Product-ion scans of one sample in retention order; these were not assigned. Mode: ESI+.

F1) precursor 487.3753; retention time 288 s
strong (>30%): 487.375
medium (5-30%): 485.327 149.138
weak (<5%): 123.040 168.101 255.210 313.281 196.091 341.289 133.089 84.082 163.148 390.306 471.344 93.071 109.063 188.157 467.335

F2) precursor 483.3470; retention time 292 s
strong (>30%): 483.345
medium (5-30%): 481.295 165.093
weak (<5%): 161.131 166.094 339.286 337.273 463.282 481.373 331.228 429.335 205.124 142.940 109.102 131.089 443.148 105.068 361.180

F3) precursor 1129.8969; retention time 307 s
strong (>30%): 359.293
medium (5-30%): 360.297 341.283 323.273 342.286 245.226
weak (<5%): 249.183 149.132 195.137 263.200 377.304 177.163 209.153 163.148 223.169 324.276

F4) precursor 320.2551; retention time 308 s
strong (>30%): 320.256
medium (5-30%): 133.101 109.103 159.116 107.087 93.070 215.178 131.086 213.163 95.087 119.085 149.131 187.149 105.073 194.115 147.117 143.084 163.147

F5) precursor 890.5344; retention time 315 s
strong (>30%): 415.212 474.247 433.220 325.274 417.210
medium (5-30%): 413.210 416.214 771.498 133.086 435.222 431.223 451.230 476.246 434.225 791.504 89.059 399.182 475.255

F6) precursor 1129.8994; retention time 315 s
strong (>30%): 359.294
medium (5-30%): 360.298 341.284
weak (<5%): 323.274 342.287 361.301 195.138

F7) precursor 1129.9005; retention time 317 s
strong (>30%): 359.295
medium (5-30%): 360.298 341.284 323.273
weak (<5%): 342.288 361.301 195.138 249.186 149.133 263.201

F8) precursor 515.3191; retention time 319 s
strong (>30%): 515.320 415.214
medium (5-30%): 413.217 513.356 431.227 499.337 433.228 416.212 417.205 161.130 513.398 89.058 126.092 255.121 469.239 222.060 411.191 399.178

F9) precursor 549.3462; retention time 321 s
strong (>30%): 257.166
medium (5-30%): 258.170 180.104 138.055 229.172 126.055
weak (<5%): 204.089 547.357 186.077

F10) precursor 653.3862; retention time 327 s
strong (>30%): 653.389 255.233
medium (5-30%): 133.086 89.060 146.095 256.234
weak (<5%): 177.112 650.175 650.381 650.583 144.077 124.081 649.776 651.405 595.381 102.067 210.115 649.990

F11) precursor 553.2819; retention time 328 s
strong (>30%): 551.353 553.283
medium (5-30%): 133.086 89.062 550.368 109.102 509.264 551.261 145.099 166.095 551.638 255.232 177.108 135.116 102.068 124.083 465.225 537.371

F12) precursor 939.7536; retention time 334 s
strong (>30%): 269.248 639.488 640.487 357.232
medium (5-30%): 133.087 339.221 89.062 177.113 270.253 323.255 637.476 166.090 124.081 345.235 484.352 457.329 146.090 87.045

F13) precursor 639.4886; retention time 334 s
strong (>30%): 269.248 339.222 133.086 357.233
medium (5-30%): 177.113 144.077 89.060 321.209 270.250 636.036 636.202 166.091 636.369 340.226 636.536 188.103 377.217 375.241

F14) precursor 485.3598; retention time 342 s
strong (>30%): 485.359 321.277
medium (5-30%): 322.279 483.344
weak (<5%): 323.286

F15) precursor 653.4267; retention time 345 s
strong (>30%): 371.187 353.176 373.188 355.177
medium (5-30%): 215.056 271.083 372.191 653.427 651.425 375.182 357.174 354.180 299.113 374.192 273.080 217.054 284.092 356.179

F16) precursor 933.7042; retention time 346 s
strong (>30%): 635.453 343.222 636.456
medium (5-30%): 355.215 337.202 637.460 373.225
weak (<5%): 484.354 356.215

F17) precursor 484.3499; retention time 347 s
strong (>30%): 484.348 321.274
medium (5-30%): 481.324 482.328 322.276 317.241 318.245 343.221
weak (<5%): 149.132 355.212 187.034 133.100 186.066 81.070 184.952 373.180 337.202 131.086

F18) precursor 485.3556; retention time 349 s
strong (>30%): 485.356 321.274
medium (5-30%): 483.334 322.279 482.329 145.100 121.098
weak (<5%): 318.251 186.064 95.086 123.114 107.085 343.220 151.111 387.211 159.111 157.092 187.029

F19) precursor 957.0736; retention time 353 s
strong (>30%): 283.258 133.084
medium (5-30%): 89.058 955.562 284.264 431.346 177.108 144.074 102.068 166.088 155.096 124.079 168.103 232.127 87.041 471.333
weak (<5%): 146.093 188.103

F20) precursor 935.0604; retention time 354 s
strong (>30%): 283.260 935.047 133.085
medium (5-30%): 284.265 89.059 177.109 144.076 931.522 155.100 735.218 166.089 146.093 743.831 890.769 744.429 471.334 824.479 933.266

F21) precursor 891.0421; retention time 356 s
strong (>30%): 283.261
medium (5-30%): 133.086 177.112 89.060 284.265 146.094 124.080 166.090 144.075 175.096 309.279 102.068 889.522 188.103 221.138 708.405 285.266 190.123

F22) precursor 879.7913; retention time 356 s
strong (>30%): 283.262 133.085
medium (5-30%): 177.110 89.060 284.264 309.278 166.091 124.082 102.068
weak (<5%): 188.100 309.187 146.091 144.076 157.083 285.268 708.410 878.026 113.061

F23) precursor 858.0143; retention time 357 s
strong (>30%): 858.004 283.262
medium (5-30%): 133.085 284.266 89.059 166.091 177.111 309.278 854.705 124.079 856.248 854.507 144.077 855.107 221.140 102.067
weak (<5%): 699.804 80.055

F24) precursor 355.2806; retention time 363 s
strong (>30%): 355.279
medium (5-30%): 160.099 173.107
weak (<5%): 161.102 230.140 147.091 121.101 115.962 105.070 95.089 159.119 93.068 123.114 148.086

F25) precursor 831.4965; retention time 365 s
strong (>30%): 831.491 309.280 133.085
medium (5-30%): 310.283 177.112 89.060 166.091 828.286 829.484 828.489 828.687 124.083 669.589 144.079 146.095 283.261 375.200 786.918

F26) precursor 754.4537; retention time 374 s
strong (>30%): 754.450 309.279
medium (5-30%): 751.450 133.087 297.282 188.104 177.113 89.061 310.282 144.077 166.090 751.194 221.143 124.079 750.944 311.296 743.192 283.262

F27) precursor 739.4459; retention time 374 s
strong (>30%): 739.443 309.277 133.086 177.111 144.078
medium (5-30%): 283.263 166.090 736.426 89.059 721.178 720.931 737.443 297.281 188.102 713.604 310.287 736.533 736.243

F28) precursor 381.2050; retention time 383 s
strong (>30%): 170.995 185.012 189.006 199.002 295.135 158.995 174.991 299.153 184.985 173.010 199.025 160.100 313.146 293.120 195.069 213.042 156.982 173.108

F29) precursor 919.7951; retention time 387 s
strong (>30%): 919.794 311.293 133.084
medium (5-30%): 277.213 312.293 188.101 144.075 722.827 731.623 177.112 918.278 876.275 887.024 723.025 740.431 131.071 732.028 875.516

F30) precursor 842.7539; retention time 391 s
strong (>30%): 842.754 311.295
medium (5-30%): 839.443 133.086 840.444 319.195 337.206 312.300 177.111
weak (<5%): 144.077 89.060 831.495 840.551 166.090 831.754 483.378 484.354 210.117

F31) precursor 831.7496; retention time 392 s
strong (>30%): 831.747 311.295
medium (5-30%): 312.302 133.086 177.112
weak (<5%): 89.059 166.091 737.501 210.116 188.104 144.077 820.989 820.737 828.500 829.586 828.537 124.081 232.132

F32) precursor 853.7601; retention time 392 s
strong (>30%): 853.757 809.728 809.983 311.296 809.481 810.234
medium (5-30%): 810.486 820.743 133.087 820.995 820.484 89.061 102.069 821.241 850.599 851.575 312.298 144.076

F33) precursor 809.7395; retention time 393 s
strong (>30%): 809.736 311.296
medium (5-30%): 133.086 312.300 89.060 166.091
weak (<5%): 177.112 144.078 188.105 552.541 807.487 807.283 788.624 221.139 798.476 807.564 807.886 357.277

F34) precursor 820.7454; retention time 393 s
strong (>30%): 820.744 311.294
medium (5-30%): 133.087 777.218 776.966 144.078 177.111 312.297 787.976 787.726 737.500 787.479 817.520 817.475 776.460 357.281 776.715 809.742

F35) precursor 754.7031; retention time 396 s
strong (>30%): 754.700 751.389 752.391 311.295
medium (5-30%): 133.086 177.114 751.478 144.076 312.297 752.477 166.092 89.058
weak (<5%): 377.222 232.131 722.810 277.217 337.310 188.103

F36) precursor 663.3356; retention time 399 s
strong (>30%): 663.336
medium (5-30%): 660.969 133.087
weak (<5%): 661.173 660.769 660.563 543.387 661.368 177.112 311.294 661.448 661.419 166.091 124.081 232.130 89.059 144.076 146.094

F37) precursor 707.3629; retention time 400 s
strong (>30%): 707.362
medium (5-30%): 311.296 705.204 133.087 705.397 312.299 89.059 705.004 704.797
weak (<5%): 704.591 705.483 166.089 688.911 144.077 177.113 210.116 221.136 613.342

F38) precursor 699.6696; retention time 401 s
strong (>30%): 699.670 311.298 133.087
medium (5-30%): 696.397 605.431 696.195 687.392 696.590 177.114 166.092 697.209 695.986 696.989 684.405 221.135 663.433 663.925 697.461

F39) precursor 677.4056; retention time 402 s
strong (>30%): 677.404
medium (5-30%): 177.114 89.061 133.086 311.294 674.488 675.201 124.081 675.403 674.444 312.302 551.305 144.075 675.478 613.336 80.055 664.718 254.142

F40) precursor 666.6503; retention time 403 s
strong (>30%): 663.336 664.339 666.647
medium (5-30%): 311.294 133.085 89.060 166.087 177.114 664.534 312.301 622.028 144.076
weak (<5%): 543.384 664.427 664.704 665.035 626.348 188.101

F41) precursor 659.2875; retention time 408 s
strong (>30%): 659.286
medium (5-30%): 657.379
weak (<5%): 89.060 657.537 188.103 177.114 166.090 657.203 643.556 254.144 133.084 144.078 657.694 124.082 375.194 232.130 657.493 655.617

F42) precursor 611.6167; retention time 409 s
strong (>30%): 133.084 279.231 609.464 597.453 142.939 611.625 609.409 177.116 235.131 336.222 319.226 283.260 527.272 573.326 279.826 89.061 171.111 159.116

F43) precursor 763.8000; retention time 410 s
strong (>30%): 763.797 357.279 760.487 760.985
medium (5-30%): 358.281 761.490 355.262 311.292 339.271 177.112 760.555 760.649 275.200 761.994 713.798 321.254 389.270 133.091

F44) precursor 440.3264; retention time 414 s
strong (>30%): 440.326
medium (5-30%): 158.033 305.283
weak (<5%): 165.091 315.163 159.039 200.999 176.045 160.049 306.284 333.175 438.303 161.131 141.958 175.006 95.086 401.304 199.072

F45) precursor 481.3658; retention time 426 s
strong (>30%): 481.365
medium (5-30%): 313.272 479.354 428.369
weak (<5%): 153.995 479.403 423.207 478.398 203.064 239.057 446.381 308.294 109.095 188.070 123.042 237.117

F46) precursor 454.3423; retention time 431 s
strong (>30%): 454.341
medium (5-30%): 172.051 305.279
weak (<5%): 155.010 306.285 213.088 147.116 173.052 140.069 157.102 451.346

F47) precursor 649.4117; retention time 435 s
strong (>30%): 649.413
medium (5-30%): 133.088 311.296 89.059 188.101 615.423 647.427 647.478 510.486 541.465 191.769 144.079 134.087 87.044 634.349 221.140 221.117 634.562

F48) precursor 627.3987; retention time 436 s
strong (>30%): 624.035 627.400
medium (5-30%): 625.035 625.750 625.549 625.349 542.012 144.076 133.087 188.101 89.061 177.112 102.065 541.005
weak (<5%): 146.095 477.991 560.020 232.128

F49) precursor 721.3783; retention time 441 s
strong (>30%): 721.377
medium (5-30%): 685.436
weak (<5%): 133.087 177.112 719.502 89.058 687.390 719.444 175.148 144.078 718.471 232.128 687.189 357.289 696.192 210.114 601.427 718.820

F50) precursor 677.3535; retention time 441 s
strong (>30%): 677.353
medium (5-30%): 133.084 177.110 660.768 675.516
weak (<5%): 166.092 557.398 675.055 660.567 664.538 144.077 89.058 674.497 661.177 639.458 643.356 109.100 277.224

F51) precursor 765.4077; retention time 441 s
strong (>30%): 765.405 357.279
medium (5-30%): 133.086 355.260 144.076 358.284 373.274 597.451 598.452 89.058
weak (<5%): 177.112 356.266 135.118 763.530 763.860 188.104 731.811 371.250

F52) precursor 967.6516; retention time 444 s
strong (>30%): 967.655
medium (5-30%): 133.084 965.618 852.957
weak (<5%): 117.092 335.898

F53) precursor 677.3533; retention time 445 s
strong (>30%): 677.353
medium (5-30%): 674.506 133.086 675.498 144.079 674.467 89.064 639.451 651.963 660.971 177.114 357.276 660.767
weak (<5%): 137.061 635.193 155.102 254.142 166.092

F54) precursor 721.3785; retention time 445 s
strong (>30%): 721.377
medium (5-30%): 133.086 685.439 177.114 719.467 166.094 718.441 713.600 710.410 232.131 705.000 696.391 719.402 89.058 719.136
weak (<5%): 687.192 319.224 210.115

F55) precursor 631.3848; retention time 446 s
strong (>30%): 629.444 628.012 631.379 279.233 185.012 225.088 173.023 629.376 355.162 133.085 337.166 513.384 616.746 628.353 124.080 144.078 620.511 149.133

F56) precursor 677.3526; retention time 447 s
strong (>30%): 677.352
medium (5-30%): 675.264 674.500 133.086 675.514
weak (<5%): 674.473 144.078 146.094 89.061 393.208 166.089 557.399 660.367 277.215 177.113 675.694 650.525 651.765

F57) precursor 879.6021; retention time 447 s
strong (>30%): 879.600
medium (5-30%): 878.028 133.087 877.591 414.295 847.715
weak (<5%): 876.590 877.773 453.341 877.939 877.524 177.113 876.692 221.148 848.304 417.300 161.133 876.015

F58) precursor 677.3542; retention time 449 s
strong (>30%): 677.354
medium (5-30%): 675.507 674.456 674.508
weak (<5%): 177.110 133.087 675.044 144.079 660.971 557.401 639.446 674.103 641.405 146.090 674.698 643.566 674.765 375.214

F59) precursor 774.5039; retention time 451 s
strong (>30%): 774.501
medium (5-30%): 277.216 89.060 133.087 771.491 772.492 177.115 166.087 771.971 772.870 772.799 95.085 772.957 254.141
weak (<5%): 740.216 155.101 205.069 771.576

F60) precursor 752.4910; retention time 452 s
strong (>30%): 752.489
medium (5-30%): 749.239 749.019 749.516
weak (<5%): 357.280 748.838 89.063 177.110 750.477 750.536 748.539 133.087 749.418 750.940 166.090 723.018 695.603 232.130

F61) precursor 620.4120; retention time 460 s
strong (>30%): 540.005 620.410 477.990
medium (5-30%): 558.017 393.971 475.993 455.988 415.974 617.474 413.976 541.008 331.954 351.961 289.942 618.477 457.982
weak (<5%): 290.929 269.938

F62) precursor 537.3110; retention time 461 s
strong (>30%): 537.311 282.281
medium (5-30%): 299.304 283.283 142.027 535.278 256.263
weak (<5%): 142.936 123.115 135.119 497.296 535.405 284.293

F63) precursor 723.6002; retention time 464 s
strong (>30%): 685.435 723.602 686.436
medium (5-30%): 722.036 721.388 720.433 495.268 721.155 720.902 177.113 701.397 551.339 721.651 687.377 133.087 687.442 721.488
weak (<5%): 124.080

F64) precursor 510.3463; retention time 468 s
strong (>30%): 510.345
medium (5-30%): 339.291 142.024 187.037 135.114 166.090 508.413
weak (<5%): 163.145 508.333

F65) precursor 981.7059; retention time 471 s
strong (>30%): 689.524 564.441 690.528
medium (5-30%): 565.442 691.529 595.349 546.423
weak (<5%): 596.353 566.447 562.425 671.521

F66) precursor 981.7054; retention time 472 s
strong (>30%): 689.524 564.442 690.529
medium (5-30%): 565.439 595.339 691.535 596.347 671.516 124.080 89.060 979.659 688.509 546.429 819.952 672.517
weak (<5%): 562.415 597.443 698.407

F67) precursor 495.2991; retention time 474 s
strong (>30%): 495.299
medium (5-30%): 155.010
weak (<5%): 164.081 173.020 493.371

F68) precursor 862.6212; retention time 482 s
strong (>30%): 522.527 540.536 523.526
medium (5-30%): 541.540 449.327 264.267 448.325 270.280 288.291 859.602 860.611 177.111 859.532 339.268 534.321 830.885 504.506 530.289

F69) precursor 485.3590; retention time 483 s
strong (>30%): 485.361
medium (5-30%): 483.374
weak (<5%): 184.889 119.084 483.428 341.243

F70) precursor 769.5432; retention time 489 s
strong (>30%): 769.544
medium (5-30%): 599.464 766.159 765.816 766.836
weak (<5%): 767.482 766.493 179.002 767.028 180.979 229.004 601.466 194.997 689.443 767.584 175.133 148.002 401.295

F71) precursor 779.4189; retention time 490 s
strong (>30%): 779.416
medium (5-30%): 777.660
weak (<5%): 777.564 502.262 776.454 775.569 357.279 401.300 776.187 777.511 776.803 749.209 776.679 133.090 777.874 775.845 776.611 148.002

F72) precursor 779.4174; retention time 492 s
strong (>30%): 779.417
weak (<5%): 776.184 502.263 777.570 777.674 358.282 357.277 133.089 149.132 367.340 385.318 702.432 367.300 748.810 777.473 776.687 776.942 307.266

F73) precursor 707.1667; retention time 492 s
strong (>30%): 707.167
medium (5-30%): 357.069
weak (<5%): 704.782 355.070 223.062 704.429 358.064 704.096 299.063 356.070 705.193 285.011 705.398 429.088 373.094 224.061 281.052 432.089

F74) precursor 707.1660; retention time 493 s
strong (>30%): 707.166
medium (5-30%): 357.066 355.067
weak (<5%): 223.063 704.785 356.075 299.063 283.048 343.012 704.594 704.424 225.050 300.064 285.012 361.026 358.068 704.084 218.048
